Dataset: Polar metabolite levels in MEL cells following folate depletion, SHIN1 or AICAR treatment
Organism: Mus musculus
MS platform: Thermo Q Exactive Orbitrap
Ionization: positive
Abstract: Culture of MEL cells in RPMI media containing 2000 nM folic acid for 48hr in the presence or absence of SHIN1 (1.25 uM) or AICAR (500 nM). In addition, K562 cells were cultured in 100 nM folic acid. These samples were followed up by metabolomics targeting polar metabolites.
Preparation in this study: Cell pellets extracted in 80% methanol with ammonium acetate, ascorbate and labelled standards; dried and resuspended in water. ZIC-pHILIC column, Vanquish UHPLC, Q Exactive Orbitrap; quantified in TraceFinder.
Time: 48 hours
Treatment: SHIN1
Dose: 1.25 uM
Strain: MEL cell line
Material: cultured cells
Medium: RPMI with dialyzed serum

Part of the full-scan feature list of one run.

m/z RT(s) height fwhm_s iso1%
144.982 21 7.7e5 6 -
146.981 21 3.3e5 6 -
149.024 34 1.3e6 23 -
821.533 97 5.6e5 7 -
337.274 97 2.8e5 6 15
387.290 98 6.0e5 7 35
311.258 98 4.0e5 9 16
363.290 98 2.6e5 6 19
886.402 99 1.5e6 9 83
625.519 99 1.5e6 10 52
812.545 99 1.4e6 7 48
808.513 99 1.3e6 9 55
784.513 99 1.2e6 10 54
577.520 99 1.2e6 10 35
887.563 99 1.1e6 10 64
651.535 99 8.1e5 10 53
864.570 99 5.4e5 4 -
815.565 99 4.4e5 4 -
867.516 99 4.2e5 6 -
575.504 99 3.4e5 7 -
523.413 99 3.4e5 7 21
775.543 99 3.2e5 6 -
858.527 99 2.9e5 6 -
859.531 99 2.6e5 4 -
521.381 99 2.3e5 4 -
663.454 100 2.1e6 9 40
902.575 100 1.9e6 10 50
627.534 100 1.9e6 10 53
834.529 100 1.8e6 9 64
858.599 100 1.5e6 13 43
680.479 100 1.3e6 7 -
880.586 100 1.3e6 13 71
928.590 100 1.2e6 9 52
786.526 100 1.2e6 13 -
760.511 100 1.1e6 12 45
762.528 100 1.1e6 7 -
734.498 100 1.1e6 9 41
930.606 100 1.0e6 7 53
882.601 100 9.9e5 7 42
520.509 100 9.4e5 8 50
419.316 100 8.9e5 14 32
788.543 100 8.4e5 10 -
878.571 100 8.3e5 9 54
748.035 100 7.2e5 7 -
656.453 100 7.1e5 9 -
629.550 100 7.0e5 10 -
646.613 100 6.8e5 13 -
653.550 100 6.7e5 9 -
313.274 100 6.2e5 9 -
607.095 100 5.6e5 7 81
536.504 100 5.5e5 6 39
611.464 100 4.8e5 12 -
601.519 100 4.7e5 6 -
651.455 100 4.5e5 6 -
862.557 100 4.4e5 7 -
863.562 100 4.3e5 7 -
900.559 100 4.2e5 7 -
782.496 100 4.2e5 4 -
599.504 100 4.2e5 6 -
504.368 100 3.6e5 9 97
639.496 100 3.0e5 6 -
510.488 100 2.9e5 4 14
447.347 100 2.7e5 9 15
488.395 100 2.6e5 7 16
548.394 101 4.9e5 12 132
81.393 102 1.6e6 12 -
610.184 102 1.6e6 10 -
684.203 102 1.3e6 10 57
722.510 102 1.3e6 16 -
752.522 102 1.2e6 20 51
796.583 102 1.2e6 19 60
611.185 102 1.2e6 9 55
860.615 102 1.1e6 16 -
429.373 102 9.7e5 10 -
603.535 102 8.6e5 10 -
790.572 102 8.5e5 10 -
828.554 102 8.4e5 14 62
726.022 102 8.4e5 9 -
820.583 102 7.2e5 13 -
852.554 102 7.2e5 13 -
814.559 102 7.1e5 12 -
92.509 102 7.0e5 10 -
818.568 102 6.9e5 13 -
770.048 102 6.5e5 12 -
681.995 102 6.5e5 7 -
250.086 102 6.2e5 6 -
637.305 102 5.9e5 7 -
798.563 102 5.9e5 14 -
79.840 102 5.6e5 14 -
876.559 102 5.5e5 7 -
592.754 102 5.5e5 13 -
519.043 102 5.1e5 10 97
89.954 102 4.9e5 7 -
488.325 102 4.7e5 6 9
759.222 102 4.7e5 6 -
822.565 102 4.7e5 6 -
792.062 102 4.4e5 9 -
86.950 102 4.1e5 14 -
776.232 102 3.7e5 7 -
649.632 102 3.2e5 7 -
